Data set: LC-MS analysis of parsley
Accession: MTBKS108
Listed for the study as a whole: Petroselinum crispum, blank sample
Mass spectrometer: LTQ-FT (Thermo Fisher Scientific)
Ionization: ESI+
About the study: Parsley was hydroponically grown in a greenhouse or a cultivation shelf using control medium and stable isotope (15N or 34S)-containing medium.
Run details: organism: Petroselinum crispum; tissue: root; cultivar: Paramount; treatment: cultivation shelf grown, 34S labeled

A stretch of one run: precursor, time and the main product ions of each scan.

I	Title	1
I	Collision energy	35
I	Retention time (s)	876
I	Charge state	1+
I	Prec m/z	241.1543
Product m/z|norm. int.
196.0430|100.00
127.9676|30.52
83.8777|20.19
144.0704|16.76
213.1633|5.19
168.0081|4.98
97.9997|3.34
194.0971|2.72
125.9989|2.69
158.0828|1.91
152.0439|1.84
223.1236|1.83
69.9278|1.21
100.0593|1.09
$$$$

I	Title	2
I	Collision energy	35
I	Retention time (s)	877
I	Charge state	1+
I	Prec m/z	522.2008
Product m/z|norm. int.
504.2768|100.00
424.3276|57.81
476.1448|20.78
381.3063|20.76
440.2883|15.72
439.1719|13.26
246.1685|10.74
387.9966|9.49
477.0146|9.49
$$$$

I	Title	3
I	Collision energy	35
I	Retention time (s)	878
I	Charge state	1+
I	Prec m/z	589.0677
Product m/z|norm. int.
427.0434|100.00
409.1142|57.32
367.0406|22.25
306.9778|21.25
397.0915|20.03
277.0078|13.07
391.0623|11.82
336.9154|8.39
570.9326|7.78
426.1757|6.22
396.4857|4.35
408.4795|4.23
319.0722|3.50
544.1787|2.44
373.1495|1.71
455.1429|1.66
289.0781|1.45
499.0843|1.43
$$$$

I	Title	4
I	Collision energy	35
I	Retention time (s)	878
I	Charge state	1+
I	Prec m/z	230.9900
Product m/z|norm. int.
143.0576|100.00
141.9775|60.06
183.9103|29.98
213.1019|20.84
212.0686|18.47
158.9973|11.98
171.0459|10.00
214.0935|9.86
185.0016|9.67
167.9783|7.38
114.9702|6.60
70.8857|6.18
125.0560|6.16
124.1122|5.93
216.1370|5.24
168.9551|5.10
113.9677|5.04
170.0378|4.69
$$$$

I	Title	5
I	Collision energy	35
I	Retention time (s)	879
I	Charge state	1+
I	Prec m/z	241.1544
Product m/z|norm. int.
196.0190|100.00
128.0264|30.20
83.9032|22.02
143.9760|17.27
213.1870|5.04
168.0372|4.27
97.9824|3.79
125.9548|2.65
223.1035|2.39
194.1047|2.05
158.0915|2.02
69.9584|1.41
152.0362|1.33
100.0045|1.05
$$$$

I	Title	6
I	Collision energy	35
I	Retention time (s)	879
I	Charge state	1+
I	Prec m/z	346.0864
Product m/z|norm. int.
328.1074|100.00
271.0488|40.11
227.1494|4.32
300.1689|3.21
282.1708|2.10
289.1004|1.88
329.0546|1.72
199.0952|1.24
$$$$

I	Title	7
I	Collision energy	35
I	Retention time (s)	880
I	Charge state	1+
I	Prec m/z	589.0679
Product m/z|norm. int.
427.0132|100.00
409.0161|59.47
366.9184|23.95
397.0886|19.51
306.9482|19.47
391.0949|11.43
277.0835|9.35
571.1043|6.43
336.9783|5.99
544.1431|3.20
319.0303|3.06
373.0447|2.40
396.4492|2.09
425.2787|1.44
289.0939|1.16
303.0581|1.09
$$$$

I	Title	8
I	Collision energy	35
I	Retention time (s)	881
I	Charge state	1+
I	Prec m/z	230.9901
Product m/z|norm. int.
143.0318|100.00
141.9782|59.62
213.0693|29.03
183.8960|20.45
212.0618|16.11
214.1178|13.89
158.8770|13.83
69.9347|13.09
70.9402|9.85
167.8801|9.59
216.0998|9.11
171.1294|8.94
184.9645|8.70
144.1099|7.16
123.9862|6.71
124.9913|5.94
169.9934|5.94
126.0286|3.71
$$$$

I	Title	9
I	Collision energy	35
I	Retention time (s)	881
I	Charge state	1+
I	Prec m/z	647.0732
Product m/z|norm. int.
439.0676|100.00
455.0717|64.11
421.0770|9.91
541.2852|2.44
437.1968|2.38
512.4117|2.22
627.3513|2.10
347.0822|1.88
593.3316|1.65
446.7369|1.60
323.1932|1.54
359.0813|1.32
423.8160|1.31
354.9607|1.20
444.2083|1.08
$$$$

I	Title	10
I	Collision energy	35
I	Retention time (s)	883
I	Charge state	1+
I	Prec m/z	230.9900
Product m/z|norm. int.
143.0168|100.00
141.9746|62.89
213.0293|31.98
183.9003|22.92
215.9865|21.53
212.0401|18.98
70.9476|17.16
70.0016|16.46
170.9540|11.90
214.1794|11.46
184.9689|9.84
168.0191|9.35
158.9635|7.70
144.1309|6.96
125.0402|5.27
127.0401|5.25
157.9403|4.10
129.8586|3.50
$$$$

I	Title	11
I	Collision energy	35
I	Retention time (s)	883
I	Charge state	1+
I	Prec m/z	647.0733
Product m/z|norm. int.
439.0135|100.00
455.0910|55.32
421.1053|2.56
436.8504|1.30
447.3564|1.29
306.7745|1.18
408.8430|1.12
474.5648|1.12
556.3269|1.12
511.7075|1.11
$$$$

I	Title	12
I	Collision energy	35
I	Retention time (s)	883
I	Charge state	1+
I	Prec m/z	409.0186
Product m/z|norm. int.
391.0226|100.00
318.9844|12.43
347.0057|8.54
363.0633|7.72
373.0961|4.32
275.0455|2.88
344.9867|1.16
$$$$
